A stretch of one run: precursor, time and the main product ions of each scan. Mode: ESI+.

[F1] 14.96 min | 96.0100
78.0000 = 41 / 81.9338 = 36 / 82.9993 = 41 / 85.0073 = 18 / 86.0074 = 440 / 87.0049 = 999 / 87.0542 = 38 / 87.9944 = 21 / 88.9534 = 32 / 89.9393 = 17 / 89.9510 = 13 / 90.9495 = 158 / 94.0645 = 13 / 96.0096 = 582

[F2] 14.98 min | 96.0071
77.9980 = 104 / 81.9355 = 22 / 85.0072 = 19 / 86.0072 = 303 / 87.0049 = 999 / 87.0606 = 22 / 87.0821 = 18 / 87.0961 = 41 / 88.9526 = 19 / 90.9492 = 237 / 94.0108 = 19 / 96.0100 = 748

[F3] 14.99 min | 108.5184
77.9996 = 53 / 86.0071 = 95 / 87.0047 = 999 / 90.9484 = 98 / 95.0128 = 83 / 96.0098 = 677 / 97.0112 = 16 / 97.9526 = 13 / 99.9484 = 186 / 100.9449 = 12 / 105.0159 = 67 / 106.0165 = 11

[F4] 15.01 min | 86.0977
74.9420 = 543 / 79.9448 = 438 / 81.9375 = 999

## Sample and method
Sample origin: Mus musculus
Mass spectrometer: maXis
Sample: method: reverse phase C18, ESI positive, maXis Impact HD; health: FVB none; time: 5 months; material: feces; extract: ethanol-water (9:1); strain: FVB; treatment: normal chow diet; antibiotics: none
Dataset: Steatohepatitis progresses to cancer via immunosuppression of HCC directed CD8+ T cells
